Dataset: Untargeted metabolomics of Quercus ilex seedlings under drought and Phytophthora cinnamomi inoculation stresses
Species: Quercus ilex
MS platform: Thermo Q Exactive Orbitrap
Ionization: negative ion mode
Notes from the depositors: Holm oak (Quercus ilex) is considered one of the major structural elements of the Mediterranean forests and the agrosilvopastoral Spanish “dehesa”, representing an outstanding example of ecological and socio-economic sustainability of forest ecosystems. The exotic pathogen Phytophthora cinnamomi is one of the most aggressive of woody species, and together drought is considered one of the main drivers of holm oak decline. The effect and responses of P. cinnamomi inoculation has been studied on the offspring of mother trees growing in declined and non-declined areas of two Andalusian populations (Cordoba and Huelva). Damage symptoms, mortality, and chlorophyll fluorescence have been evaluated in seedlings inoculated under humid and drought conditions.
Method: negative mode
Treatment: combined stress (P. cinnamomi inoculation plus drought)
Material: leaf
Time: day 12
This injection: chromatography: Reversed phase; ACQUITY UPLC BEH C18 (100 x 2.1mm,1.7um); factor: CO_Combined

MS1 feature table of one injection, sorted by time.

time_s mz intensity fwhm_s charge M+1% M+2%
293 261.029 9.6e5 3 - - -
293 579.228 2.0e6 4 1 31 8
293 131.066 1.2e6 3 - - -
293 131.076 1.1e6 3 - - -
294 199.097 1.5e6 3 1 13 -
294 525.160 7.8e5 3 1 28 -
294 275.020 7.7e5 2 1 17 -
294 100.933 2.7e6 3 - - -
294 197.045 1.1e6 3 - - -
294 313.056 3.7e6 3 1 13 -
294 493.192 1.2e6 3 1 26 -
295 299.090 7.0e5 3 - - -
295 517.265 2.6e6 3 1 29 -
295 441.082 2.3e6 3 1 29 -
295 631.093 1.8e6 3 1 35 8
295 391.103 4.2e6 3 1 21 -
295 505.096 2.1e6 3 1 29 -
295 269.100 1.4e6 3 1 14 -
295 467.119 1.1e6 4 1 34 -
295 531.038 1.0e6 3 1 22 -
296 587.307 1.8e6 2 1 30 -
296 305.124 1.5e6 2 1 14 8
296 215.092 1.5e6 3 1 12 -
296 407.109 8.2e5 3 1 27 -
296 261.134 5.5e6 3 1 15 -
296 281.139 2.7e6 3 1 18 -
296 817.386 1.3e6 2 1 37 -
296 567.167 1.2e6 3 1 26 -
296 497.169 1.0e6 3 1 19 -
296 448.182 2.8e6 3 1 19 6
296 119.050 2.2e6 1 - - -
296 551.150 1.9e6 3 1 22 -
296 503.122 1.8e6 3 1 36 10
296 485.187 1.8e6 3 1 29 -
296 517.137 1.2e6 3 1 39 -
296 530.108 1.0e6 3 1 56 -
296 471.171 9.4e5 3 1 16 -
297 447.150 7.4e5 3 1 28 -
297 439.146 6.7e5 3 - - -
297 89.024 1.6e6 9 - - -
297 175.097 8.3e5 3 - - -
297 119.050 2.8e6 2 1 8 -
297 495.150 1.5e6 3 1 34 -
297 609.109 9.6e5 3 1 35 -
297 287.150 8.9e5 3 1 18 -
298 366.119 8.4e6 3 1 19 3
298 451.124 6.4e6 3 1 23 4
298 565.117 2.9e6 3 1 25 -
298 481.171 2.3e6 2 1 24 -
298 464.096 8.3e5 3 1 23 -
298 435.223 6.5e5 3 1 24 -
298 239.092 7.0e6 2 1 13 -
298 100.933 2.8e6 3 - - -
298 407.062 9.5e5 3 1 18 -
298 112.420 8.5e5 6 - - -
298 434.106 8.4e5 3 1 21 -
298 405.130 2.5e6 3 1 20 -
298 311.038 1.8e6 3 1 14 -
299 539.176 3.0e6 3 1 26 -
299 78.959 2.9e6 8 - - -
299 197.045 1.9e6 3 1 9 -
299 305.030 1.4e6 3 1 13 -
299 257.103 1.4e6 3 1 13 -
299 391.161 8.0e5 4 1 19 -
299 553.156 6.6e5 3 - - -
299 112.982 2.7e6 6 - - -
299 361.140 1.2e6 2 1 15 -
299 475.132 1.0e6 3 1 25 -
299 523.181 7.7e5 3 1 32 -
299 89.024 1.6e6 19 - - -
299 553.192 7.8e5 3 1 32 -
300 441.082 2.8e6 3 1 27 6
300 507.207 1.6e6 3 1 25 -
300 555.075 7.8e5 3 1 34 -
300 613.192 3.0e6 3 1 33 9
300 385.114 2.6e6 3 1 19 -
300 583.185 2.7e6 3 1 22 5
300 161.024 2.5e6 3 1 11 -
300 734.122 1.6e6 3 2 66 -
300 567.169 1.2e6 3 - - -
300 132.868 9.4e5 40 - - -
300 505.169 7.5e5 2 - - -
300 463.052 4.6e6 3 1 20 5
300 427.182 8.9e5 3 1 23 -
301 439.085 6.1e6 3 1 19 -
301 469.075 4.5e6 3 1 19 4
301 215.092 1.2e6 3 1 12 -
301 485.091 1.1e6 3 1 18 -
301 507.073 1.1e6 3 1 23 -
301 743.203 1.1e6 2 1 38 10
301 471.023 9.0e5 3 1 20 -
301 121.029 7.9e5 3 - - -
301 491.057 1.5e6 3 1 22 -
301 379.114 7.1e5 3 1 20 -
301 285.134 9.6e5 3 1 16 -
301 353.121 6.7e5 2 - - -
302 443.155 4.0e6 3 1 21 4
302 429.082 1.2e6 3 1 24 -
302 199.097 3.4e6 3 1 12 -
302 527.234 1.9e6 5 1 28 -
303 567.207 8.0e5 3 1 31 -
303 232.944 1.5e6 109 - - -
304 591.150 2.3e6 3 1 37 8
304 171.066 7.8e5 3 - - -
304 225.113 8.2e6 3 1 13 -
304 433.114 5.5e6 3 1 23 4
304 112.982 2.4e6 6 - - -
304 485.187 1.4e6 3 1 22 -
304 293.101 7.9e5 3 1 18 -
305 206.082 3.4e6 3 1 13 -
305 235.926 3.0e6 146 1 6 -
305 112.982 2.8e6 12 - - -
305 191.035 1.3e6 3 - - -
305 495.151 9.6e5 3 1 28 -
306 514.192 6.9e5 3 - - -
306 453.101 1.7e6 3 1 21 -
306 483.091 1.1e6 3 1 19 -
306 333.155 1.0e6 3 1 16 -
306 423.187 7.6e5 3 1 21 -
306 145.931 7.3e5 120 - - -
306 631.221 7.2e5 3 1 28 -
306 100.933 3.4e6 10 - - -
306 627.229 2.2e6 3 1 30 7
306 563.234 1.7e6 3 1 28 -
306 581.223 1.0e6 3 1 34 -
307 201.113 1.3e6 3 1 11 -
307 625.140 1.1e6 3 1 32 10
307 433.208 7.7e5 3 1 23 -
307 401.181 7.7e6 3 1 22 4
307 301.119 6.3e6 3 1 18 -
307 469.169 4.4e6 2 1 22 3
307 415.112 2.0e6 2 1 22 -
307 285.134 1.3e6 3 1 16 -
307 527.234 1.2e6 3 1 27 -
307 182.082 1.2e6 3 - - -
307 353.121 1.0e6 2 1 14 -
307 391.152 8.8e5 2 1 28 36
307 537.197 1.8e6 3 1 37 -
307 167.035 1.1e6 3 - - -
307 441.161 9.7e5 3 1 23 -
307 113.555 6.8e5 2 - - -
308 130.944 1.7e6 30 - - -
308 521.177 1.6e6 3 1 26 8
308 461.166 1.5e6 4 1 24 -
308 317.103 1.5e6 2 1 19 -
308 337.093 7.1e5 3 1 19 -
308 267.085 1.7e6 3 1 12 -
308 263.032 1.2e6 3 - - -
308 493.134 1.1e6 3 1 30 -
308 427.182 9.8e5 3 - - -
308 441.082 7.9e5 3 1 27 -
309 417.044 5.8e6 3 1 19 3
309 497.130 5.5e6 3 1 25 5
309 233.043 3.3e6 3 1 12 -
309 611.122 2.2e6 3 1 28 8
309 495.208 1.1e6 5 1 29 -
309 285.014 8.2e5 3 1 12 -
309 195.066 7.9e5 3 - - -
309 371.038 6.7e5 3 1 18 -
309 147.045 1.6e6 3 - - -
309 565.117 1.1e6 3 1 22 -
309 555.207 1.1e6 3 1 27 -
309 451.124 7.6e5 3 1 21 -
310 363.119 4.9e6 3 1 19 -
310 391.103 1.2e6 3 1 21 -
310 112.419 8.3e5 2 - - -
310 398.088 7.2e5 3 - - -
310 477.112 7.2e5 2 1 16 -
310 113.556 8.5e5 2 - - -
310 377.181 6.7e5 3 - - -
311 163.040 8.0e6 3 1 11 -
311 513.172 5.0e6 3 1 27 6
311 78.959 2.7e6 6 - - -
311 357.061 1.9e6 3 1 21 -
311 119.050 1.2e6 4 - - -
311 471.054 1.1e6 3 1 27 -
311 231.027 1.1e6 3 1 14 -
311 393.176 1.1e6 3 - - -
311 259.166 2.1e6 3 1 13 -
311 597.218 1.7e6 3 1 28 -
311 551.212 1.3e6 3 1 23 46
311 507.112 9.8e5 2 1 15 -
311 170.985 9.7e5 3 - - -
311 403.067 9.0e5 3 1 20 -
311 477.123 8.5e5 2 1 27 -
312 433.113 4.7e6 3 1 23 5
312 413.145 1.0e6 3 1 24 -
312 549.172 9.6e5 2 1 28 -
312 391.161 7.4e5 5 - - -
312 226.978 4.5e6 145 - - -
312 441.161 3.2e6 2 1 22 -
312 271.116 1.5e6 3 1 16 -
312 617.114 9.3e5 3 1 31 -
312 301.105 8.0e5 2 - - -
312 113.555 7.4e5 4 - - -
312 112.420 7.4e5 3 - - -
312 91.004 8.1e6 204 - - -
312 284.035 8.1e5 3 - - -
313 447.150 1.0e6 3 1 28 -
313 186.113 6.6e6 3 1 9 -
313 305.160 8.0e5 3 1 17 -
313 175.025 3.5e6 7 1 8 -
313 427.182 1.4e6 3 1 20 -
313 361.140 1.3e6 3 1 23 -
313 327.108 1.3e6 2 1 20 -
313 475.133 1.1e6 3 1 22 -
313 495.150 1.0e6 3 1 22 32
313 273.098 7.5e5 7 1 19 -
313 507.207 6.9e5 3 1 22 -
313 343.139 6.7e5 3 - - -
313 393.155 2.1e6 3 1 24 -
313 138.019 1.4e6 3 - - -
313 269.100 9.4e5 3 - - -
314 387.090 4.4e6 5 1 17 -
314 78.959 2.8e6 3 - - -
314 449.108 1.1e6 3 1 24 -
314 102.957 7.5e5 43 - - -
314 245.093 5.2e6 3 1 14 -
314 415.124 9.5e5 3 1 20 -
315 465.176 1.9e6 3 1 26 -
315 419.171 1.1e6 3 1 29 -
315 479.083 7.5e6 3 1 24 5
315 433.041 7.2e5 3 1 22 -
315 193.050 6.6e5 3 - - -
315 605.185 1.5e6 2 1 30 -
315 481.135 1.1e6 2 1 19 -
316 591.133 4.9e6 2 1 29 6
316 501.159 3.8e6 2 1 18 -
316 423.142 1.1e6 2 1 20 31
316 204.066 1.1e6 3 1 12 -
316 589.168 8.5e5 3 1 28 -
316 444.093 8.5e5 3 1 25 -
316 513.116 6.9e5 2 - - -
316 521.177 2.4e6 3 1 27 -
316 455.153 1.3e6 3 1 20 -
316 407.134 1.2e6 3 1 25 -
316 485.143 1.0e6 3 1 22 11
316 113.555 7.4e5 10 - - -
316 433.208 1.3e6 3 1 26 -
317 363.129 7.9e5 3 - - -
317 211.061 7.2e5 3 - - -
317 433.113 5.3e6 3 1 26 6
317 363.166 2.9e6 3 1 18 -
317 78.959 2.8e6 72 - - -
317 114.934 9.6e5 24 - - -
317 226.927 8.0e5 56 - - -
318 567.208 5.4e6 2 1 29 6
318 401.181 5.0e6 3 1 20 3
318 117.929 2.0e6 54 - - -
318 89.024 1.7e6 39 - - -
318 521.202 1.0e6 3 1 34 -
318 409.135 9.1e5 3 1 18 -
318 469.169 8.7e5 3 1 24 -
318 507.208 8.1e5 3 1 21 -
318 787.266 5.1e6 3 1 43 12
318 130.944 3.8e6 7 - - -
318 254.926 7.2e5 19 - - -
318 259.110 8.3e6 3 1 14 33
318 164.957 7.8e6 56 - - -
318 110.976 4.1e6 12 - - -
318 321.110 4.1e6 3 1 13 -
318 549.172 4.0e6 3 1 32 7
318 461.166 3.2e6 3 1 25 -
318 414.061 1.8e6 3 - - -
318 463.254 1.0e6 3 1 33 -
318 126.905 9.9e5 36 - - -
318 123.045 9.4e5 3 - - -
318 855.253 7.6e5 3 1 40 -
318 118.927 6.7e5 10 - - -
319 597.218 3.8e6 3 1 34 7
319 235.022 1.4e6 3 1 13 -
319 413.145 7.5e5 4 1 24 -
319 529.153 6.6e5 3 1 24 -
319 553.174 3.3e6 3 1 20 7
319 112.989 2.4e6 4 - - -
319 537.159 1.9e6 3 1 19 -
319 475.158 1.1e6 3 1 23 30
319 551.212 1.3e6 3 1 39 -
320 363.144 4.5e6 4 1 18 4
320 413.218 2.9e6 2 1 24 -
320 641.135 8.7e5 3 1 35 -
320 113.556 8.2e5 2 - - -
320 629.265 7.2e5 2 1 29 -
320 85.066 8.3e6 3 1 6 -
320 157.050 5.5e6 3 1 8 -
320 115.040 5.0e6 3 1 7 -
320 309.035 2.0e6 2 - - -
320 287.053 2.0e6 3 1 7 -
320 129.056 1.9e6 3 1 9 -
320 325.051 1.7e6 3 1 13 -
320 319.034 7.0e5 3 - - -
320 363.119 4.3e6 3 1 18 -
320 333.999 7.7e5 3 - - -
321 431.192 4.4e6 5 1 22 -
321 499.180 2.2e6 3 1 23 -
321 493.192 1.9e6 4 1 23 -
321 479.119 6.6e5 3 1 28 -
321 373.053 2.2e6 3 1 20 -
321 427.182 1.3e6 3 1 21 -
321 483.091 1.3e6 3 1 20 -
321 453.101 1.9e6 3 1 26 -
321 651.190 1.2e6 3 1 33 -
322 375.166 3.8e6 3 1 19 3
322 505.192 2.2e6 3 1 26 -
322 377.124 2.1e6 4 1 20 -
322 227.129 1.3e6 3 1 16 -
322 443.154 1.2e6 3 1 22 -
322 241.144 1.1e6 3 1 14 -
322 543.127 1.1e6 3 1 24 28
322 575.138 9.8e5 3 1 38 -
322 605.127 8.2e5 3 1 28 -
322 433.114 1.5e6 3 1 27 -
322 401.144 1.3e6 4 1 20 -
322 261.134 1.2e6 6 1 14 -
322 467.167 9.0e5 3 1 28 -
323 305.114 2.3e6 3 1 17 -
323 421.114 1.7e6 3 1 21 -
323 535.106 2.5e6 3 1 28 -
324 113.989 7.8e6 4 - - -
324 203.129 4.1e6 3 1 11 -
324 597.218 3.2e6 3 1 32 7
324 551.212 1.4e6 2 1 27 -
324 393.119 7.5e5 3 - - -
324 423.150 1.2e6 3 1 19 -
324 444.093 6.8e5 3 1 23 -
324 439.182 6.8e6 3 1 18 4
324 549.172 3.2e6 3 1 27 8
324 483.161 1.4e6 3 1 22 -
324 265.075 7.2e5 5 - - -
325 507.169 1.3e6 3 1 21 -
325 729.091 4.7e6 3 1 32 8
325 637.080 2.1e6 3 1 30 -
325 713.075 1.8e6 3 1 32 9
325 651.075 7.9e5 3 1 36 34
325 567.208 2.5e6 3 1 32 -
325 399.129 2.2e6 3 1 21 -
325 587.140 1.7e6 3 1 31 -
325 613.083 1.5e6 3 1 40 -
325 521.202 1.1e6 3 1 26 -
326 633.216 2.0e6 3 1 26 7
326 479.155 1.8e6 3 1 26 -
326 201.113 1.5e6 4 1 13 -
326 663.205 1.3e6 3 1 29 -
326 593.148 1.2e6 2 1 26 -
326 499.203 7.9e5 3 1 26 42
326 523.202 6.9e6 6 1 26 -
326 611.234 5.4e6 3 1 34 9
326 679.221 1.7e6 2 1 39 8
326 601.205 7.8e5 3 1 36 36
326 475.132 6.6e5 2 1 23 -
326 509.223 1.5e6 3 1 26 -
326 537.197 1.4e6 3 1 27 -
326 345.134 1.1e6 3 1 21 -
326 461.164 7.5e5 3 1 25 -
326 315.123 7.1e5 3 1 26 -
326 393.176 3.1e6 3 1 18 -
326 443.153 2.5e6 3 1 20 5
326 451.103 1.4e6 3 1 23 -
326 200.129 1.1e6 3 - - -
327 375.166 6.1e6 3 1 19 3
327 603.229 1.8e6 3 1 29 -
327 398.088 1.6e6 3 1 27 -
327 679.261 6.9e5 5 1 34 -
327 195.066 9.4e5 3 - - -
328 451.124 1.4e6 3 1 29 -
328 154.973 1.1e6 8 - - -
328 485.188 9.1e5 3 1 21 -
328 273.077 2.8e6 3 1 18 -
328 387.069 2.6e6 3 1 18 -
328 319.082 9.7e5 3 1 19 -
328 521.127 7.0e5 3 1 22 -
328 463.182 4.3e6 3 1 23 4
328 247.064 3.1e6 2 1 12 6
328 137.024 2.6e6 3 1 10 -
328 166.993 1.3e6 5 - - -
328 152.978 8.2e5 5 - - -
328 407.134 7.8e5 2 1 21 -
329 591.190 1.4e6 5 - - -
329 249.022 4.4e6 3 1 13 6
329 363.015 2.5e6 3 1 16 -
329 495.187 2.4e6 3 1 23 -
329 449.072 1.6e6 3 1 20 -
329 151.040 1.5e6 78 - - -
329 477.067 1.4e6 3 1 26 -
329 415.161 1.4e6 3 1 19 -
329 241.892 9.6e5 33 - - -
329 481.135 9.3e5 4 1 24 -
329 449.181 6.9e5 2 1 27 -
329 199.097 6.7e5 3 - - -
329 285.061 9.0e5 3 - - -
329 457.112 7.1e5 3 1 21 -
329 347.150 7.0e5 2 1 24 -
330 359.134 7.8e6 3 1 19 -
330 623.159 7.2e5 3 1 33 -
330 491.166 1.0e6 3 1 26 -
330 427.122 9.4e5 3 1 20 -
330 509.166 2.2e6 3 1 26 -
331 449.036 7.2e5 3 1 21 -
331 867.089 2.7e6 3 1 43 15
331 261.134 8.1e5 3 - - -
